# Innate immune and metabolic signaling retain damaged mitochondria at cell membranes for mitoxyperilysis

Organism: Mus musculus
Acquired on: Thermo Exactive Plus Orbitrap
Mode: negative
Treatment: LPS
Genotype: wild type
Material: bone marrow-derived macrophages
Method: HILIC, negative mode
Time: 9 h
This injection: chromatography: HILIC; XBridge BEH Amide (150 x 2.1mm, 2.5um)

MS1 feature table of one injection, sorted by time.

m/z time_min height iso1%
600.989 17.82 1.7e5 -
555.978 17.82 1.6e5 -
140.983 17.82 1.4e5 -
88.040 17.86 9.8e5 -
810.040 17.86 8.9e5 -
533.011 17.86 7.6e5 -
247.971 17.86 7.3e5 -
231.098 17.86 6.4e5 -
451.009 17.86 5.6e5 -
115.004 17.86 4.9e5 -
369.006 17.86 4.5e5 -
541.962 17.86 3.6e5 -
168.991 17.86 3.5e5 -
265.021 17.86 3.4e5 -
697.021 17.86 3.3e5 -
300.081 17.86 2.9e5 -
171.006 17.86 2.1e5 -
493.980 17.86 2.0e5 -
473.975 17.86 1.7e5 -
238.910 17.86 1.3e5 -
682.996 17.86 1.1e5 -
719.019 17.86 6.8e4 -
391.972 17.86 6.4e4 -
75.008 17.86 6.0e4 -
692.976 17.90 1.2e6 -
342.895 17.90 1.2e6 -
550.948 17.90 1.1e6 -
506.901 17.90 9.9e5 -
218.078 17.90 9.8e5 -
415.000 17.90 6.5e5 -
588.905 17.90 6.4e5 -
242.965 17.90 5.0e5 -
774.897 17.90 4.8e5 -
673.957 17.90 4.6e5 -
670.909 17.90 4.5e5 -
320.913 17.90 4.5e5 -
211.001 17.90 4.2e5 -
140.999 17.90 4.0e5 -
468.946 17.90 3.9e5 -
160.962 17.90 3.9e5 -
856.900 17.90 3.8e5 -
82.003 17.90 3.5e5 -
752.915 17.90 3.0e5 -
591.951 17.90 2.9e5 -
319.002 17.90 2.8e5 -
332.997 17.90 2.8e5 -
118.952 17.90 2.8e5 -
342.979 17.90 2.8e5 -
258.913 17.90 2.6e5 -
743.014 17.90 2.6e5 -
339.079 17.90 2.1e5 -
633.455 17.90 2.0e5 -
422.920 17.90 2.0e5 -
518.093 17.90 1.4e5 -
71.013 17.90 1.4e5 -
637.983 17.90 1.3e5 -
220.900 17.90 8.4e4 -
403.000 17.90 7.9e4 -
432.948 17.90 7.7e4 -
518.984 17.90 6.7e4 -
878.965 17.94 1.2e6 -
732.043 17.94 1.1e6 -
282.038 17.94 9.0e5 -
311.015 17.94 7.3e5 -
497.003 17.94 6.1e5 -
650.040 17.94 5.7e5 -
579.007 17.94 4.6e5 -
409.982 17.94 4.4e5 -
314.026 17.94 4.4e5 -
491.985 17.94 3.9e5 -
573.989 17.94 3.3e5 -
161.994 17.94 3.0e5 -
661.010 17.94 2.9e5 -
532.043 17.94 2.6e5 -
327.979 17.94 2.6e5 -
580.960 17.94 2.5e5 -
250.994 17.94 2.0e5 -
434.052 17.94 1.8e5 -
797.463 17.94 1.8e5 -
324.968 17.94 1.7e5 -
393.018 17.94 1.6e5 -
674.458 17.94 1.4e5 -
272.000 17.94 1.4e5 -
504.922 17.94 1.3e5 -
154.928 17.94 7.5e4 -
141.046 17.94 7.2e4 -
140.987 17.94 6.5e4 -
710.062 17.97 1.2e6 -
216.099 17.97 9.3e5 -
814.047 17.97 7.0e5 -
896.052 17.97 4.0e5 -
755.961 17.97 3.6e5 61
111.020 17.97 2.9e5 -
340.185 17.97 2.8e5 -
673.998 17.97 2.0e5 -
241.094 18.01 3.9e5 -
258.182 18.01 3.0e5 -
837.965 18.01 2.9e5 -
247.093 18.01 2.0e5 -
706.070 18.05 1.2e6 -
788.074 18.05 7.2e5 -
91.633 18.05 6.7e5 -
761.068 18.05 3.1e5 -
879.969 18.05 2.7e5 -
141.036 18.05 2.3e5 -
268.942 18.05 1.5e5 -
140.992 18.05 1.3e5 -
113.036 18.05 6.1e4 -
838.006 18.09 5.9e5 -
797.006 18.09 5.8e5 -
377.056 18.09 5.7e5 -
756.002 18.09 5.1e5 47
295.052 18.09 3.6e5 -
879.509 18.09 2.6e5 -
527.991 18.09 2.3e5 -
797.505 18.09 2.2e5 -
85.029 18.09 1.5e5 -
729.020 18.09 1.4e5 -
456.009 18.09 1.3e5 -
838.048 18.13 5.7e5 54
541.061 18.13 5.4e5 -
459.058 18.13 4.8e5 -
300.049 18.13 4.5e5 -
623.066 18.13 3.9e5 -
879.551 18.13 3.2e5 -
787.074 18.13 2.7e5 -
705.070 18.13 2.6e5 -
290.967 18.13 2.4e5 -
774.998 18.13 2.0e5 -
692.000 18.13 1.9e5 -
374.014 18.13 1.8e5 -
140.009 18.13 1.8e5 -
383.114 18.13 1.5e5 -
65.084 18.13 9.1e4 -
155.002 18.13 8.2e4 -
365.983 18.13 7.3e4 -
613.141 18.16 1.2e6 -
748.114 18.16 1.1e6 27
830.116 18.16 7.9e5 -
282.121 18.16 2.3e5 -
838.509 18.16 2.3e5 -
609.996 18.16 2.0e5 -
785.018 18.16 1.5e5 -
577.550 18.16 7.8e4 -
202.083 18.20 8.0e5 -
284.086 18.20 5.2e5 -
141.061 18.20 3.0e5 -
483.008 18.20 1.8e5 -
140.982 18.20 1.2e5 -
211.034 18.24 5.2e5 -
293.037 18.24 4.8e5 -
82.003 18.24 3.4e5 -
140.994 18.24 1.8e5 -
141.045 18.24 1.1e5 -
337.063 18.28 7.4e5 -
171.041 18.28 5.0e5 -
868.011 18.28 4.4e5 -
786.008 18.28 3.6e5 -
583.073 18.28 3.6e5 -
744.963 18.28 3.2e5 -
293.011 18.28 3.0e5 -
621.958 18.28 2.8e5 -
155.033 18.28 2.6e5 -
580.956 18.28 2.5e5 -
755.023 18.28 2.2e5 -
539.953 18.28 2.0e5 -
141.037 18.28 1.7e5 -
168.991 18.28 1.5e5 -
590.036 18.28 1.4e5 -
773.021 18.32 9.6e5 29
241.012 18.32 8.9e5 -
322.045 18.32 8.4e5 -
98.956 18.32 8.1e5 -
202.941 18.32 7.5e5 -
255.060 18.32 7.1e5 -
424.889 18.32 6.4e5 -
855.026 18.32 6.2e5 -
342.886 18.32 5.3e5 -
260.883 18.32 4.9e5 -
609.012 18.32 4.5e5 -
827.008 18.32 4.5e5 -
426.022 18.32 4.0e5 -
419.066 18.32 4.0e5 -
506.892 18.32 4.0e5 -
323.015 18.32 3.9e5 -
745.004 18.32 3.4e5 -
501.069 18.32 3.3e5 -
703.961 18.32 3.1e5 -
662.960 18.32 3.0e5 -
796.024 18.32 2.7e5 -
588.896 18.32 2.5e5 -
202.949 18.32 2.1e5 -
405.018 18.32 2.1e5 -
856.892 18.32 2.0e5 -
747.080 18.32 1.9e5 -
785.966 18.32 1.8e5 -
335.034 18.32 1.3e5 -
237.091 18.35 4.4e5 -
448.004 18.35 2.3e5 -
384.033 18.39 1.0e6 -
